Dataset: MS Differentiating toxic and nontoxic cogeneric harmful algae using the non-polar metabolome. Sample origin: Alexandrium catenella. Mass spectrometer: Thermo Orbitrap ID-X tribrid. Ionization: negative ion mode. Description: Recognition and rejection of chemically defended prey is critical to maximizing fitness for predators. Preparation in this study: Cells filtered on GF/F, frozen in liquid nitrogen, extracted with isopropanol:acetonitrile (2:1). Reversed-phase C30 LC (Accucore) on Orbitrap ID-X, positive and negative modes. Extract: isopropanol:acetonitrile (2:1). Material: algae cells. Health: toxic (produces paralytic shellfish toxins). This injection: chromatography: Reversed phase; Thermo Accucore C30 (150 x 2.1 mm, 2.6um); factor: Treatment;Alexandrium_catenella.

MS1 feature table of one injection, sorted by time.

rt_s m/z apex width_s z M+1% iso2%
146 692.552 2.7e5 3 - - -
146 156.981 2.1e5 5 - - -
146 379.158 2.0e5 2 - - -
146 869.575 2.0e5 3 - - -
146 874.518 2.0e5 3 - - -
146 812.518 1.9e5 4 - - -
146 665.355 1.8e5 6 1 56 -
146 542.363 1.8e5 2 - - -
146 671.372 1.6e5 3 - - -
146 1030.638 1.6e5 4 2 85 -
146 641.427 1.5e5 4 - - -
146 473.293 1.2e5 6 - - -
146 834.514 1.2e5 4 - - -
146 391.262 1.1e5 2 - - -
146 599.380 1.1e5 11 - - -
146 863.436 1.0e5 3 - - -
146 993.591 9.6e4 7 - - -
146 561.036 8.0e4 14 - - -
146 853.580 7.3e4 3 - - -
146 455.386 7.2e4 3 - - -
147 159.975 3.8e5 7 - - -
147 953.531 3.8e5 3 1 63 -
147 811.507 2.2e5 6 - - -
147 1251.824 2.0e5 2 1 75 -
147 884.509 1.7e5 7 - - -
147 973.517 1.6e5 4 - - -
147 883.590 1.6e5 3 1 69 -
147 981.177 1.1e5 3 - - -
147 810.574 9.3e4 3 - - -
147 793.457 9.3e4 5 - - -
147 909.579 6.9e4 8 - - -
147 746.470 3.4e5 3 1 42 -
147 665.406 3.0e5 6 - - -
147 811.488 2.7e5 3 1 34 -
147 475.358 2.6e5 2 - - -
147 381.280 2.3e5 2 - - -
147 1022.575 2.2e5 3 1 59 -
147 827.517 2.0e5 4 1 39 -
147 1297.624 1.9e5 4 1 74 46
147 972.583 1.7e5 3 1 59 -
147 509.422 1.2e5 9 - - -
147 937.605 1.1e5 2 - - -
147 910.614 1.1e5 3 - - -
147 657.376 9.4e4 6 - - -
147 859.512 8.0e4 4 - - -
147 485.005 7.2e4 8 - - -
148 868.522 1.7e5 3 1 51 -
148 755.381 1.7e5 4 1 43 -
148 438.267 1.3e5 7 - - -
148 449.270 1.3e5 4 - - -
148 1565.964 1.3e5 12 - - -
148 621.377 1.2e5 4 - - -
148 975.582 1.0e5 5 - - -
148 867.559 9.8e4 10 1 58 -
148 209.004 9.8e4 9 - - -
148 1729.039 9.6e4 5 - - -
148 653.427 8.8e4 3 - - -
148 451.039 8.2e4 7 - - -
148 839.516 7.8e4 3 - - -
148 633.035 7.5e4 7 - - -
148 661.435 7.4e4 7 - - -
148 695.453 2.7e5 4 1 44 -
148 710.425 2.6e5 3 1 34 33
148 441.203 1.7e5 3 - - -
148 405.017 1.2e5 8 - - -
148 970.627 1.2e5 4 1 98 -
149 905.579 3.4e5 4 1 57 -
149 1027.554 3.4e5 4 1 81 29
149 299.259 2.2e5 4 - - -
149 405.268 1.7e5 3 - - -
149 259.002 1.4e5 9 - - -
149 862.569 1.0e5 11 - - -
149 569.022 9.4e4 8 - - -
149 419.032 9.3e4 13 - - -
149 433.012 9.2e4 17 - - -
149 273.017 8.2e4 6 - - -
149 505.011 7.3e4 7 - - -
149 701.402 3.6e5 4 1 34 -
149 666.409 1.7e5 5 - - -
149 1135.571 1.5e5 4 1 68 -
149 683.416 1.4e5 6 1 51 -
149 842.423 1.4e5 4 1 54 -
149 929.359 1.4e5 3 1 63 -
149 291.008 1.3e5 8 - - -
149 789.493 1.0e5 4 1 56 -
149 455.014 1.0e5 8 - - -
149 276.992 9.7e4 8 - - -
149 242.987 7.7e4 6 - - -
149 519.027 7.5e4 11 - - -
149 186.999 6.9e4 7 - - -
150 830.543 3.4e5 4 1 57 -
150 595.421 3.1e5 4 1 44 -
150 808.477 1.9e5 3 1 49 -
150 485.349 1.8e5 4 1 32 -
150 930.574 1.5e5 5 1 52 -
150 613.395 1.2e5 7 - - -
150 872.575 7.5e4 10 - - -
150 781.420 4.3e5 3 1 52 -
150 742.444 3.1e5 3 1 47 22
150 299.099 2.9e5 8 - - -
